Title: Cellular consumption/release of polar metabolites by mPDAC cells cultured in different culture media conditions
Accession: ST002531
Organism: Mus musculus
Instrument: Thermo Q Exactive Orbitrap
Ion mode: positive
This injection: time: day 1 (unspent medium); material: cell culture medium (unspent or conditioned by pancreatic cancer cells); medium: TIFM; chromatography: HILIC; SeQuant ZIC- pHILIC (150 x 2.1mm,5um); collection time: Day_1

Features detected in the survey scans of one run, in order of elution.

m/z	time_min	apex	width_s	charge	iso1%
158.082	7.72	1.1e5	5	-	-
200.129	7.72	1.1e5	17	-	-
161.097	7.72	9.7e4	54	-	-
210.113	7.72	9.2e4	17	-	-
616.177	7.72	7.8e4	22	-	-
865.296	7.72	7.8e4	13	-	-
253.123	7.72	7.5e4	8	-	-
297.218	7.72	6.4e4	7	-	-
268.015	7.72	6.4e4	17	-	-
136.062	7.72	6.2e4	10	-	-
753.796	7.72	5.9e4	8	-	-
156.139	7.72	5.8e4	7	-	-
156.102	7.72	4.0e4	12	-	-
118.102	7.74	2.0e5	12	-	-
166.073	7.74	1.7e5	14	-	-
273.101	7.74	1.0e5	8	-	-
865.327	7.74	8.0e4	11	-	-
292.117	7.74	7.6e4	6	-	-
180.045	7.74	7.2e4	7	-	-
190.050	7.74	6.7e4	10	-	-
121.088	7.76	9.1e5	4	-	-
204.107	7.76	1.9e5	13	-	-
300.244	7.76	1.6e5	18	-	-
216.050	7.76	1.0e5	8	-	-
224.129	7.76	1.0e5	25	-	-
198.124	7.76	4.7e4	10	-	-
175.023	7.78	2.7e5	12	-	-
153.041	7.78	1.4e5	14	-	-
133.106	7.78	7.6e4	7	-	-
173.117	7.78	7.3e4	12	-	-
221.093	7.78	6.7e4	11	-	-
172.153	7.78	6.1e4	13	-	-
130.062	7.78	5.0e4	10	-	-
218.987	7.78	4.5e4	7	-	-
152.102	7.80	4.5e5	12	-	-
197.005	7.80	1.1e5	7	-	-
134.091	7.80	8.2e4	7	-	-
106.075	7.80	7.4e4	8	-	-
104.067	7.80	7.1e4	8	-	-
70.065	7.82	5.4e5	5	-	-
339.346	7.82	4.3e5	81	-	-
244.119	7.82	1.3e5	34	-	-
104.075	7.82	1.0e5	13	-	-
175.072	7.84	1.5e5	10	-	-
285.103	7.84	7.7e4	7	-	-
217.119	7.84	6.9e4	12	-	-
226.149	7.86	2.8e5	18	-	-
123.041	7.86	9.3e4	22	-	-
238.032	7.86	7.5e4	8	-	-
172.111	7.86	5.7e4	10	-	-
185.093	7.88	2.9e5	63	-	-
132.068	7.88	2.6e5	11	-	-
152.057	7.90	3.4e5	13	-	-
194.049	7.90	2.5e5	13	-	-
400.888	7.90	2.2e5	41	-	-
322.911	7.90	1.3e5	18	-	-
438.380	7.90	1.2e5	11	-	-
354.338	7.90	8.3e4	22	-	-
121.093	7.92	1.0e6	17	-	-
121.098	7.92	3.1e5	20	-	-
257.125	7.92	2.4e5	20	-	-
306.082	7.92	2.1e5	15	-	-
164.067	7.92	1.6e5	47	-	-
267.159	7.92	1.5e5	13	-	-
150.113	7.92	1.4e5	62	-	-
194.103	7.92	9.7e4	5	-	-
199.065	7.92	9.1e4	5	-	-
121.075	7.94	7.4e5	6	-	-
116.055	7.94	6.7e5	7	-	-
284.100	7.94	5.6e5	17	-	-
152.048	7.94	5.0e5	100	-	-
159.505	7.94	2.6e5	5	-	-
274.275	7.94	2.3e5	78	-	-
271.362	7.94	1.2e5	10	-	-
116.064	7.96	9.9e5	17	-	-
121.081	7.96	8.0e5	11	-	-
122.085	7.96	7.2e5	15	-	-
121.080	7.96	4.6e5	7	-	-
122.093	7.96	4.1e5	12	-	-
203.184	7.96	2.9e5	98	-	-
136.107	7.96	2.5e5	9	-	-
245.196	7.96	1.7e5	12	-	-
146.713	7.96	1.3e5	6	-	-
119.962	7.96	1.1e5	6	-	-
72.699	7.96	8.2e4	18	-	-
182.112	7.98	5.1e5	12	-	-
165.105	7.98	2.9e5	14	-	-
160.035	7.98	2.7e5	8	-	-
359.220	7.98	2.6e5	9	-	-
159.444	7.98	2.4e5	18	-	-
145.098	7.98	2.4e5	59	-	-
662.518	7.98	2.3e5	18	-	-
138.050	7.98	1.9e5	11	-	-
168.776	7.98	1.8e5	18	-	-
341.040	7.98	1.6e5	14	-	-
74.226	7.98	1.5e5	8	-	-
99.431	7.98	1.5e5	15	-	-
98.829	7.98	1.4e5	8	-	-
227.562	7.98	1.4e5	18	-	-
287.222	7.98	1.4e5	15	-	-
201.665	7.98	1.4e5	17	-	-
78.099	7.98	1.3e5	9	-	-
90.042	7.98	9.9e4	13	-	-
212.140	8.00	5.3e5	107	-	-
159.502	8.00	4.9e5	20	-	-
354.203	8.00	4.3e5	15	-	-
638.010	8.00	4.2e5	12	-	-
453.406	8.00	2.6e5	15	-	-
350.413	8.00	2.3e5	15	-	-
294.448	8.00	2.2e5	11	-	-
143.082	8.00	2.1e5	27	-	-
384.585	8.00	2.0e5	12	-	-
224.280	8.00	1.9e5	8	-	-
232.649	8.00	1.8e5	17	-	-
112.087	8.00	1.7e5	9	-	-
638.338	8.00	1.7e5	13	-	-
184.731	8.00	1.6e5	19	-	-
162.562	8.00	1.6e5	13	-	-
113.241	8.00	1.5e5	13	-	-
109.809	8.00	1.5e5	18	-	-
150.226	8.00	1.5e5	13	-	-
98.002	8.00	1.4e5	13	-	-
102.889	8.00	1.3e5	15	-	-
271.382	8.00	1.3e5	6	-	-
155.740	8.00	1.2e5	19	-	-
91.725	8.00	1.2e5	10	-	-
80.151	8.00	9.6e4	19	-	-
81.207	8.00	9.5e4	13	-	-
523.460	8.02	2.9e5	9	-	-
142.134	8.02	2.6e5	61	-	-
159.560	8.02	2.5e5	12	-	-
753.784	8.02	2.2e5	8	-	-
195.122	8.02	2.1e5	88	-	-
111.360	8.02	2.0e5	13	-	-
192.272	8.02	1.9e5	14	-	-
188.445	8.02	1.7e5	21	-	-
312.403	8.02	1.7e5	8	-	-
106.000	8.02	1.7e5	12	-	-
133.073	8.02	1.7e5	18	-	-
98.832	8.02	1.6e5	19	-	-
159.441	8.02	1.5e5	11	-	-
301.949	8.02	1.4e5	19	-	-
395.815	8.02	1.4e5	19	-	-
152.945	8.02	1.4e5	13	-	-
94.785	8.02	1.4e5	10	-	-
96.145	8.02	1.4e5	20	-	-
179.950	8.02	1.3e5	14	-	-
82.647	8.02	1.3e5	18	-	-
74.852	8.02	1.3e5	19	-	-
158.611	8.02	1.2e5	21	-	-
98.804	8.02	1.2e5	14	-	-
172.117	8.04	7.0e5	148	-	-
306.031	8.04	2.9e5	12	-	-
92.482	8.04	1.8e5	17	-	-
469.816	8.04	1.7e5	21	-	-
104.427	8.04	1.6e5	19	-	-
138.046	8.04	1.6e5	11	-	-
360.175	8.04	1.6e5	15	-	-
173.116	8.04	1.6e5	19	-	-
93.019	8.04	1.5e5	9	-	-
73.611	8.04	1.5e5	5	-	-
169.843	8.04	1.3e5	11	-	-
411.560	8.04	1.3e5	13	-	-
506.437	8.04	1.3e5	20	-	-
108.151	8.04	1.3e5	9	-	-
103.912	8.04	1.1e5	14	-	-
70.637	8.04	1.1e5	12	-	-
72.399	8.04	9.8e4	14	-	-
116.086	8.06	9.2e5	13	-	-
116.087	8.06	9.1e5	7	-	-
116.079	8.06	8.5e5	12	-	-
121.100	8.06	6.4e5	15	-	-
121.072	8.06	5.1e5	9	-	-
424.000	8.06	4.9e5	12	-	-
237.197	8.06	4.4e5	24	-	-
121.103	8.06	3.8e5	8	-	-
333.170	8.06	2.7e5	9	-	-
350.419	8.06	1.9e5	18	-	-
154.045	8.06	1.8e5	12	-	-
586.852	8.06	1.6e5	12	-	-
123.041	8.06	1.6e5	11	-	-
166.989	8.06	1.4e5	13	-	-
260.821	8.06	1.3e5	13	-	-
71.804	8.06	1.1e5	13	-	-
79.115	8.06	1.1e5	19	-	-
116.080	8.08	7.1e5	11	-	-
332.176	8.08	6.5e5	12	-	-
116.090	8.08	5.3e5	12	-	-
211.106	8.08	5.3e5	12	-	-
437.232	8.08	4.3e5	7	-	-
116.097	8.08	2.9e5	14	-	-
283.123	8.08	2.7e5	99	-	-
116.043	8.08	2.7e5	15	-	-
443.245	8.10	7.3e5	9	-	-
159.500	8.10	4.0e5	6	-	-
121.077	8.10	2.9e5	15	-	-
287.153	8.10	2.8e5	8	-	-
471.102	8.10	1.1e5	15	-	-
367.128	8.12	7.1e5	12	-	-
666.305	8.12	2.1e5	9	-	-
